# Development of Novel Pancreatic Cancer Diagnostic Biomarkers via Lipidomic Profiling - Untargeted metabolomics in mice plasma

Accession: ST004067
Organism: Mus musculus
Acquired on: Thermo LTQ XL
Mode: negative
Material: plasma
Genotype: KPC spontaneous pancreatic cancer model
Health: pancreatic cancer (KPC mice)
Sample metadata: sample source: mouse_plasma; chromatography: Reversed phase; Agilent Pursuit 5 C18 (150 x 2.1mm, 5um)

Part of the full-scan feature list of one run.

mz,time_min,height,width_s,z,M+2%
193.0,8.97,3.2e4,15,-,-
175.0,8.99,3.6e4,20,-,-
527.4,9.00,4.8e4,7,-,-
201.1,9.03,2.3e4,3,-,-
153.0,9.03,2.1e4,7,-,-
160.9,9.04,3.4e4,18,-,-
103.0,9.12,3.2e4,14,-,-
138.0,9.12,2.7e4,28,-,-
229.1,9.12,2.6e4,19,-,-
77.2,9.12,2.6e4,8,-,-
239.1,9.14,2.5e4,12,-,-
855.7,9.17,5.2e4,11,1,-
229.2,9.27,4.1e4,17,-,-
257.2,9.27,3.8e4,27,-,-
201.1,9.27,3.8e4,26,-,-
285.2,9.27,3.6e4,28,-,-
215.1,9.27,3.5e4,3,-,-
243.2,9.28,3.6e4,31,-,-
187.1,9.31,4.2e4,26,-,-
127.0,9.36,3.0e4,14,-,-
690.6,9.44,1.5e5,8,1,-
157.0,9.44,7.0e4,68,-,-
271.2,9.44,3.7e4,28,-,-
299.3,9.44,3.7e4,26,-,-
680.6,9.44,3.6e4,4,-,-
313.3,9.50,3.0e4,22,-,-
187.1,9.53,3.3e4,4,-,-
103.0,9.56,3.7e4,19,-,-
229.2,9.56,3.6e4,13,-,-
684.6,9.63,3.7e5,10,1,-
854.7,9.63,1.4e5,11,1,-
115.3,9.63,7.1e4,7,-,-
674.6,9.63,6.6e4,11,-,-
527.4,9.63,6.6e4,8,-,-
145.9,9.63,6.2e4,24,-,-
638.6,9.63,4.9e4,7,-,-
77.2,9.63,4.9e4,15,-,-
113.0,9.70,5.6e5,63,-,-
710.6,9.71,1.3e5,10,1,-
93.4,9.71,4.6e4,3,-,-
111.0,9.75,3.7e4,3,-,-
187.1,9.76,4.0e4,22,-,-
139.0,9.81,7.3e4,60,-,-
271.2,9.81,4.1e4,21,-,-
285.2,9.82,4.6e4,37,-,-
327.3,9.82,3.8e4,14,-,-
201.1,9.82,3.6e4,4,-,-
243.2,9.83,5.0e4,35,-,-
257.2,9.84,4.8e4,37,-,-
571.5,9.87,2.8e5,9,1,-
229.2,9.87,5.5e4,25,-,-
299.3,9.87,5.0e4,38,-,-
313.3,9.87,4.6e4,21,-,-
249.0,10.05,2.2e5,56,-,-
181.0,10.05,1.3e5,58,-,-
316.9,10.05,1.2e5,48,-,-
384.9,10.05,4.7e4,35,-,-
103.0,10.05,4.4e4,31,-,-
238.9,10.06,4.1e4,17,-,-
327.3,10.16,3.4e4,16,-,-
155.0,10.17,7.5e4,58,-,-
229.1,10.24,4.4e4,19,-,-
187.1,10.24,3.6e4,7,-,-
239.1,10.28,2.7e4,8,-,-
187.0,10.32,3.5e4,28,-,-
857.7,10.33,8.2e4,13,1,-
115.3,10.43,4.3e4,75,-,-
652.6,10.43,3.7e4,7,-,-
698.6,10.44,2.8e5,9,1,12
145.9,10.44,3.6e4,29,-,-
93.4,10.44,2.6e4,9,-,-
641.6,10.47,5.5e4,15,-,-
187.1,10.47,3.7e4,52,-,-
229.2,10.47,3.6e4,7,-,-
77.2,10.47,2.7e4,15,-,-
313.3,10.55,2.9e4,7,-,-
229.2,10.58,3.0e4,19,-,-
666.6,10.66,8.0e4,12,1,-
692.6,10.71,2.7e5,10,1,-
682.6,10.72,7.2e4,11,1,-
271.2,10.83,3.5e4,26,-,-
299.3,11.10,3.9e4,35,-,-
285.2,11.10,3.7e4,53,-,-
243.2,11.10,3.7e4,36,-,-
229.2,11.10,3.7e4,19,-,-
313.3,11.10,3.4e4,26,-,-
145.9,11.28,2.4e4,7,-,-
668.6,11.33,2.6e4,7,-,-
712.6,11.40,2.0e5,15,1,-
702.6,11.40,4.2e4,14,-,-
271.2,11.49,2.6e4,10,-,-
681.6,11.65,3.6e4,7,-,-
229.2,11.66,3.4e4,94,-,-
680.6,11.68,7.6e4,12,-,-
285.2,11.68,3.4e4,33,-,-
243.2,11.68,3.3e4,25,-,-
299.3,11.68,3.3e4,30,-,-
599.5,11.73,2.8e5,13,1,-
129.0,11.74,2.6e4,6,-,-
257.2,11.82,3.5e4,55,-,-
299.3,11.91,2.7e4,9,-,-
243.2,11.93,2.9e4,16,-,-
138.0,12.00,2.1e4,6,-,-
129.0,12.13,2.1e4,14,-,-
138.0,12.20,2.7e4,6,-,-
175.0,12.21,4.3e4,95,-,-
141.0,12.21,2.8e4,36,-,-
243.2,12.25,2.4e4,6,-,-
187.1,12.26,2.2e4,11,-,-
257.2,12.36,2.5e4,6,-,-
157.0,12.38,7.9e4,151,-,-
613.5,12.38,4.6e4,14,-,-
111.0,12.38,4.3e4,195,-,-
138.0,12.38,2.9e4,5,-,-
138.0,12.48,2.4e4,8,-,-
669.6,12.49,3.8e4,13,-,-
257.2,12.49,2.6e4,13,-,-
145.9,12.49,2.6e4,6,-,-
187.0,12.50,3.1e4,54,-,-
243.2,12.50,2.5e4,8,-,-
694.6,12.75,1.2e5,12,-,-
695.6,12.80,5.6e4,12,-,-
684.6,12.80,4.1e4,9,-,-
115.3,12.80,3.5e4,76,-,-
187.0,12.92,2.2e4,10,-,-
173.1,12.98,2.8e4,13,-,-
243.2,12.98,2.3e4,12,-,-
173.1,13.36,2.8e4,13,-,-
175.0,13.41,1.9e4,5,-,-
173.1,13.52,2.7e4,13,-,-
175.0,13.63,2.1e4,17,-,-
313.3,13.93,2.2e4,10,-,-
115.3,13.95,2.8e4,17,-,-
452.9,13.96,2.3e4,8,-,-
173.1,14.10,3.2e4,21,-,-
299.3,14.11,3.0e4,195,-,-
257.2,14.11,3.0e4,224,-,-
243.2,14.14,2.4e4,58,-,-
627.6,14.16,1.4e5,15,1,-
115.3,14.19,3.1e4,11,-,-
115.3,14.37,3.0e4,5,-,-
452.9,14.37,2.3e4,4,-,-
115.3,14.48,2.9e4,8,-,-
313.3,14.48,2.7e4,25,-,-
452.9,14.48,2.5e4,4,-,-
173.1,14.51,2.7e4,7,-,-
285.2,14.58,3.2e4,249,-,-
271.2,14.59,2.8e4,188,-,-
173.1,14.70,2.5e4,5,-,-
115.3,14.71,2.8e4,5,-,-
243.2,14.97,2.4e4,45,-,-
173.1,14.98,2.9e4,7,-,-
173.1,15.19,2.9e4,13,-,-
229.2,15.19,2.9e4,99,-,-
452.9,15.19,2.6e4,10,-,-
243.2,15.19,2.3e4,17,-,-
115.3,15.20,2.6e4,14,-,-
452.9,15.59,2.3e4,14,-,-
115.3,15.70,2.9e4,37,-,-
173.1,16.14,2.8e4,7,-,-
229.1,16.14,2.4e4,61,-,-
115.3,16.22,2.6e4,11,-,-
173.1,16.32,2.5e4,7,-,-
452.9,16.46,2.8e4,8,-,-
299.3,16.46,2.4e4,42,-,-
187.0,16.46,2.3e4,11,-,-
243.1,16.46,2.2e4,5,-,-
243.0,16.52,1.9e4,9,-,-
173.1,16.68,2.3e4,7,-,-
257.2,16.80,2.1e4,21,-,-
115.3,16.80,2.1e4,15,-,-
271.2,16.80,2.0e4,17,-,-
243.1,16.81,2.1e4,22,-,-
452.9,17.05,2.4e4,5,-,-
139.0,17.06,1.2e5,34,-,-
97.0,17.06,3.7e4,31,-,-
219.0,17.30,3.0e4,15,-,-
229.0,17.35,2.6e4,9,-,-
159.0,17.45,3.7e4,9,-,-
238.9,17.47,9.1e4,45,-,-
159.0,17.48,5.9e4,6,-,-
141.0,17.49,4.1e4,33,-,-
306.9,17.50,7.3e4,38,-,-
250.0,17.50,4.8e4,7,-,-
129.0,17.55,1.2e5,14,-,-
113.0,17.56,1.8e6,15,-,-
249.0,17.56,1.1e6,14,-,-
316.9,17.56,6.9e5,14,-,-
181.0,17.56,5.7e5,14,-,-
155.0,17.56,3.3e5,12,-,-
384.9,17.56,2.8e5,13,-,-
452.9,17.56,9.5e4,12,-,-
310.9,17.61,1.8e5,15,-,-
378.9,17.61,1.3e5,12,-,-
295.0,17.61,1.1e5,11,-,-
159.0,17.62,3.3e5,6,-,-
227.0,17.63,2.2e5,14,-,-
269.0,17.63,6.2e4,5,-,-
242.9,17.64,4.1e5,20,-,-
103.0,17.64,7.4e4,52,-,-
278.9,17.73,5.6e4,3,-,-
175.0,17.74,1.4e6,15,-,-
159.0,17.74,4.4e5,7,1,-
304.9,17.74,3.5e5,8,-,-
161.0,17.74,2.6e5,12,-,-
189.0,17.74,2.4e5,12,-,-
288.9,17.74,2.4e5,7,-,-
164.9,17.74,1.1e5,18,-,-
262.9,17.74,9.6e4,8,-,-
173.0,17.74,8.1e4,17,-,-
145.0,17.74,7.4e4,6,-,-
139.0,17.74,6.5e4,40,-,-
147.0,17.75,6.0e4,9,-,-
131.0,17.75,5.7e4,5,-,-
238.9,18.18,3.9e4,112,-,-
254.9,18.73,3.0e4,21,-,-
219.0,18.89,2.6e4,6,-,-
147.0,19.18,3.0e4,50,-,-
219.0,19.27,3.1e4,19,-,-
184.9,19.61,3.0e4,17,-,-
254.9,19.81,2.9e4,20,-,-
